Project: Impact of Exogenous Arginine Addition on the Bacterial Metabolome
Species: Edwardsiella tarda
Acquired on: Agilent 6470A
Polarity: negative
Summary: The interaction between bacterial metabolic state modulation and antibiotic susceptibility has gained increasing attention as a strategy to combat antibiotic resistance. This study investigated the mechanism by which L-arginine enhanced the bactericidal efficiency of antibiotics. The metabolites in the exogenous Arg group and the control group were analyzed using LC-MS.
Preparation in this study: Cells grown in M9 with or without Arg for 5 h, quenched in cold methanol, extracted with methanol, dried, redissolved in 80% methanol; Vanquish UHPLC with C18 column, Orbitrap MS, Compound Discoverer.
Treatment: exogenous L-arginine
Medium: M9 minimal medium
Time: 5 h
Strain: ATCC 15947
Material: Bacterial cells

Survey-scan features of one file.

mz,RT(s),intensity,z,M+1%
400.910,674,4.3e5,-,-
986.559,675,9.6e5,-,-
1007.537,675,5.6e5,1,53
298.942,675,1.2e6,-,-
419.239,677,2.4e6,1,23
487.226,677,1.9e6,1,22
555.214,677,1.8e6,1,23
623.202,677,1.0e6,1,26
691.189,677,7.5e5,1,30
827.165,677,4.9e5,-,-
413.222,677,9.5e5,1,23
329.269,677,6.3e5,-,-
383.189,677,5.9e5,-,-
481.209,677,5.9e5,-,-
412.192,677,5.7e5,-,-
617.185,677,5.0e5,-,-
397.244,677,4.5e5,-,-
549.197,677,4.1e5,-,-
759.177,678,5.0e5,-,-
113.007,679,1.2e6,-,-
519.798,679,9.2e5,-,-
112.991,679,6.6e5,-,-
115.943,680,1.1e6,-,-
1026.590,680,5.6e5,-,-
199.931,680,5.5e5,-,-
634.891,680,4.7e5,-,-
566.903,680,9.0e5,-,-
556.881,680,5.6e5,-,-
854.832,680,5.5e5,-,-
688.493,681,2.3e6,1,42
591.292,681,1.4e6,1,26
430.928,681,1.4e6,1,23
786.844,681,1.1e6,1,16
498.915,681,9.9e5,1,19
659.279,681,4.9e5,-,-
294.953,681,3.6e6,1,16
650.868,681,2.6e6,1,13
718.856,681,1.8e6,-,-
488.894,682,6.5e5,-,-
130.939,682,5.5e5,-,-
